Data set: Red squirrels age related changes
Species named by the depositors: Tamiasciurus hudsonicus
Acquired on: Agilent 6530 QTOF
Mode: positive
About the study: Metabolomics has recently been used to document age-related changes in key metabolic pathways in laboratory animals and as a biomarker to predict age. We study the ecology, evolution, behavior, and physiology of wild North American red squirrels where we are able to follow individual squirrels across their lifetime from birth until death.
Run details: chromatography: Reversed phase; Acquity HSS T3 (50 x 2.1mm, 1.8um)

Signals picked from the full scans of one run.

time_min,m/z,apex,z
7.93,419.705,1.0e4,2
7.93,559.271,4.2e3,3
7.93,385.460,3.9e3,2
7.97,407.190,7.6e3,1
8.01,116.030,3.1e3,-
8.02,450.744,9.7e3,2
8.02,590.287,4.3e3,-
8.02,431.742,3.3e3,2
8.03,589.888,8.3e3,-
8.03,589.687,5.4e3,1
8.03,737.108,3.9e3,2
8.03,590.087,8.2e3,-
8.03,211.144,5.8e3,-
8.05,128.107,4.0e3,-
8.05,531.781,3.2e3,-
8.06,388.250,1.0e4,1
8.06,371.228,8.6e3,1
8.06,531.527,3.1e3,2
8.07,258.109,5.1e3,1
8.08,238.100,4.2e3,-
8.08,256.110,1.6e4,-
8.09,506.781,8.9e3,-
8.09,405.027,4.9e3,-
8.09,674.372,3.4e3,3
8.10,405.227,5.4e3,-
8.11,622.054,9.6e3,-
8.11,621.805,6.6e3,2
8.11,622.553,3.5e3,-
8.12,559.803,5.7e3,2
8.12,559.554,5.0e3,2
8.12,405.424,3.1e3,-
8.12,203.035,3.1e3,-
8.23,321.672,2.0e4,2
8.23,253.640,7.0e3,1
8.24,419.241,9.8e3,1
8.24,541.778,7.5e3,2
8.24,210.124,6.7e3,2
8.24,366.843,5.0e3,3
8.26,211.144,8.4e3,1
8.29,378.540,4.5e3,3
8.30,253.097,3.7e3,-
8.33,409.202,3.6e3,2
8.40,678.366,3.8e3,2
8.43,366.861,1.8e4,3
8.43,360.856,3.7e3,3
8.43,379.510,4.1e3,3
8.44,360.858,3.1e3,3
8.45,157.086,3.1e3,-
8.46,197.080,7.5e3,1
8.47,482.764,1.4e4,2
8.48,123.044,3.1e3,-
8.49,217.991,7.7e3,-
8.49,249.010,5.7e3,-
8.49,225.035,3.3e3,-
8.49,283.030,3.2e3,-
8.50,202.018,1.4e4,-
8.50,160.991,4.4e3,-
8.56,430.742,4.8e3,-
8.56,430.492,4.2e3,2
8.58,130.066,9.8e3,1
8.58,128.026,4.0e3,-
8.58,395.216,3.8e3,2
8.59,198.053,1.8e4,1
8.60,673.324,3.8e3,2
8.60,318.182,3.3e3,1
8.61,544.196,1.3e4,1
8.63,182.566,1.8e4,-
8.63,234.079,9.3e3,2
8.63,480.214,8.2e3,1
8.64,540.197,5.0e3,1
8.64,737.255,4.8e3,1
8.65,366.126,1.8e4,2
8.65,885.334,5.3e3,2
8.65,747.210,3.9e3,1
8.65,675.279,3.7e3,-
8.66,265.123,2.1e4,1
8.66,539.193,1.8e4,2
8.66,299.165,1.2e4,1
8.66,271.080,8.2e3,-
8.66,385.106,8.2e3,1
8.66,386.636,7.8e3,2
8.66,301.145,7.3e3,-
8.66,347.150,6.6e3,1
8.66,297.149,6.1e3,1
8.66,237.127,4.1e3,-
8.67,503.271,5.6e3,2
8.67,493.280,4.9e3,2
8.67,632.334,4.7e3,2
8.67,221.132,4.0e3,-
8.67,213.566,3.6e3,2
8.68,183.068,5.4e3,-
8.68,203.079,5.3e3,-
8.68,212.084,4.0e3,2
8.68,447.076,3.2e3,1
8.69,427.092,8.1e3,1
8.69,431.103,5.1e3,1
8.69,773.232,4.3e3,-
8.72,454.592,2.2e4,3
8.73,681.385,3.1e3,2
8.73,613.115,7.1e3,1
